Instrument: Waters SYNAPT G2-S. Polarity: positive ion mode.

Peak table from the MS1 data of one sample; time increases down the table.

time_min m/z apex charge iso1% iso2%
22.47 278.1076 3.9e2 - - -
22.47 500.1544 3.9e2 - - -
22.47 153.0913 3.7e2 - - -
22.47 379.1349 2.9e2 - - -
22.53 445.2906 8.9e2 - - -
22.53 351.1393 5.6e2 - - -
22.53 802.6337 4.9e2 - - -
22.53 820.7366 4.4e2 - - -
22.53 699.4072 4.2e2 - - -
22.53 771.5673 3.3e2 - - -
22.61 429.2449 7.4e2 - - -
22.61 246.1242 6.9e2 - - -
22.61 389.2504 6.3e2 - - -
22.61 365.1358 4.0e2 - - -
22.61 834.7500 3.4e2 - - -
22.67 829.6564 1.1e3 - - -
22.67 561.3688 1.0e3 - - -
22.67 259.2822 8.7e2 - - -
22.67 170.1369 7.8e2 - - -
22.67 483.2210 6.5e2 - - -
22.67 523.4682 6.0e2 - - -
22.67 393.2109 5.7e2 - - -
22.67 374.6539 5.2e2 - - -
22.67 669.6236 5.1e2 - - -
22.67 734.5330 4.4e2 - - -
22.72 439.1928 9.1e2 - - -
22.72 665.4189 7.6e2 - - -
22.72 773.5860 5.4e2 - - -
22.72 655.3790 5.3e2 - - -
22.72 277.1913 4.9e2 - - -
22.72 227.2001 4.3e2 - - -
22.72 725.5190 4.3e2 - - -
22.72 162.0917 3.9e2 - - -
22.81 538.1682 9.4e2 - - -
22.81 376.3556 8.7e2 - - -
22.81 473.3169 6.8e2 - - -
22.81 815.6216 6.1e2 - - -
22.81 760.5760 5.2e2 - - -
22.81 292.1919 4.9e2 - - -
22.81 753.2397 4.8e2 - - -
22.81 430.2410 4.6e2 - - -
22.81 737.4840 4.4e2 - - -
22.81 354.2841 4.3e2 - - -
22.81 359.2395 4.1e2 - - -
22.81 733.5376 4.0e2 - - -
22.81 223.1795 3.8e2 - - -
22.81 252.2052 3.8e2 - - -
22.86 843.6889 1.1e3 - - -
22.86 395.1644 9.5e2 - - -
22.86 318.2790 6.9e2 - - -
22.86 790.6393 6.2e2 - - -
22.86 703.4197 5.9e2 - - -
22.86 498.2377 5.8e2 - - -
22.86 665.4267 5.3e2 - - -
22.86 431.3913 5.2e2 - - -
22.86 846.6874 4.6e2 - - -
22.86 793.5383 3.8e2 - - -
22.86 686.4364 3.3e2 - - -
22.95 813.6257 7.6e2 - - -
22.95 603.5320 7.3e2 - - -
22.95 761.3792 6.1e2 - - -
22.95 325.2110 5.7e2 - - -
22.95 309.2215 4.7e2 - - -
22.95 225.1961 4.6e2 - - -
22.95 299.1611 4.6e2 - - -
22.95 822.7477 4.4e2 - - -
22.95 211.1809 4.0e2 - - -
22.95 287.1244 3.4e2 - - -
23.00 841.6568 1.3e3 - - -
23.00 804.6491 6.3e2 - - -
23.00 679.4383 5.8e2 - - -
23.00 631.1134 5.5e2 - - -
23.00 460.4769 4.8e2 - - -
23.00 666.6016 4.7e2 - - -
23.00 753.2344 4.5e2 - - -
23.00 837.6125 4.4e2 - - -
23.00 790.5821 4.1e2 - - -
23.00 236.2012 4.0e2 - - -
23.00 459.2705 3.6e2 - - -
23.00 819.6685 3.5e2 - - -
23.09 781.1597 7.5e2 - - -
23.09 315.1766 5.9e2 - - -
23.09 801.6394 5.7e2 - - -
23.09 733.5191 5.0e2 - - -
23.09 678.4743 4.8e2 - - -
23.09 707.4837 4.8e2 - - -
23.09 301.0743 4.2e2 - - -
23.09 125.0266 3.8e2 - - -
23.09 586.2906 3.6e2 - - -
23.09 225.1594 3.4e2 - - -
23.14 129.1029 5.4e2 - - -
23.14 575.4933 5.1e2 - - -
23.14 166.1347 4.3e2 - - -
23.14 734.5234 4.3e2 - - -
23.20 649.4216 6.4e2 - - -
23.20 816.6360 6.3e2 - - -
23.20 805.4131 6.1e2 - - -
23.20 427.3881 5.3e2 - - -
23.20 711.2087 4.5e2 - - -
23.20 212.1650 4.3e2 - - -
23.20 571.2716 4.1e2 - - -
23.20 773.6035 3.9e2 - - -
23.20 119.0875 3.8e2 - - -
23.28 409.2736 9.8e2 - - -
23.28 845.6801 9.7e2 - - -
23.28 282.0506 7.6e2 - - -
23.28 745.5491 7.1e2 1 68 70
23.28 335.1249 7.1e2 - - -
23.28 839.6400 5.2e2 - - -
23.28 277.1882 5.2e2 - - -
23.28 407.3343 4.8e2 - - -
23.28 811.6048 4.8e2 - - -
23.34 613.1739 1.2e3 - - -
23.34 341.3486 6.2e2 - - -
23.34 240.9855 6.2e2 - - -
23.34 298.3439 6.0e2 - - -
23.34 290.2073 5.1e2 - - -
23.42 102.0919 6.1e2 - - -
23.42 635.4083 5.9e2 - - -
23.42 322.1334 5.9e2 - - -
23.42 832.6335 5.4e2 - - -
23.42 705.4915 5.1e2 - - -
23.42 796.7350 5.0e2 - - -
23.42 389.2494 4.3e2 - - -
23.42 431.0871 4.0e2 - - -
23.42 542.2673 3.7e2 - - -
23.42 304.7421 3.7e2 - - -
23.48 356.0665 1.0e3 - - -
23.48 312.3617 9.0e2 - - -
23.48 818.6622 8.8e2 - - -
23.48 787.6191 7.5e2 - - -
23.48 603.5231 6.0e2 - - -
23.48 813.6140 5.9e2 - - -
23.48 519.1345 5.5e2 - - -
23.48 693.4422 5.2e2 - - -
23.48 193.1690 4.4e2 - - -
23.48 285.2906 3.9e2 - - -
23.56 717.3652 8.6e2 - - -
23.56 226.1436 5.1e2 - - -
23.56 621.3602 4.9e2 - - -
23.56 374.6542 4.0e2 - - -
23.56 489.0517 3.5e2 - - -
23.56 847.6953 3.0e2 - - -
23.62 830.6611 7.5e2 - - -
23.62 389.1923 5.6e2 - - -
23.62 323.1295 5.5e2 - - -
23.62 342.0174 5.3e2 - - -
23.62 783.1360 5.1e2 - - -
23.62 195.1222 4.6e2 - - -
23.62 454.6047 4.4e2 - - -
23.62 831.6382 4.3e2 - - -
23.62 233.1629 3.6e2 - - -
23.68 813.5992 9.6e2 - - -
23.68 280.1894 6.0e2 - - -
23.68 749.5184 4.1e2 - - -
23.76 437.2047 1.0e3 - - -
23.76 841.6374 6.8e2 - - -
23.76 814.6242 6.6e2 - - -
23.76 567.3228 5.8e2 - - -
23.76 762.5692 5.7e2 - - -
23.76 523.6005 5.5e2 - - -
23.76 773.5659 5.3e2 - - -
23.76 270.3141 3.8e2 - - -
23.82 603.5316 7.3e2 - - -
23.82 789.6109 6.2e2 - - -
23.82 786.6069 6.0e2 - - -
23.82 182.1727 6.0e2 - - -
23.82 685.4371 5.9e2 - - -
23.82 679.4470 5.0e2 - - -
23.82 370.3852 4.6e2 - - -
23.82 485.3557 3.9e2 - - -
23.90 803.6405 1.2e3 - - -
23.90 533.3479 8.3e2 - - -
23.90 835.6065 6.2e2 - - -
23.90 359.2393 5.2e2 - - -
23.90 805.4198 5.0e2 - - -
23.90 774.5851 4.8e2 - - -
23.90 443.2172 4.2e2 - - -
23.96 813.6255 9.5e2 - - -
23.96 561.3648 6.1e2 - - -
23.96 828.6506 5.9e2 - - -
23.96 266.1956 5.7e2 - - -
23.96 759.5548 5.6e2 - - -
23.96 380.2958 5.2e2 - - -
23.96 564.6051 4.3e2 - - -
23.96 792.6715 3.8e2 - - -
24.04 787.6041 1.1e3 - - -
24.04 816.6625 8.4e2 - - -
24.04 745.5375 8.1e2 - - -
24.04 801.6162 8.1e2 - - -
24.04 815.6186 6.0e2 - - -
24.04 720.5178 5.4e2 - - -
24.04 703.5050 5.0e2 - - -
24.04 498.2361 4.7e2 - - -
24.04 503.3037 4.5e2 - - -
24.04 717.5092 4.5e2 - - -
24.04 718.5272 3.7e2 - - -
24.10 748.5473 6.8e2 - - -
24.10 308.2152 6.5e2 - - -
24.10 641.5857 5.8e2 - - -
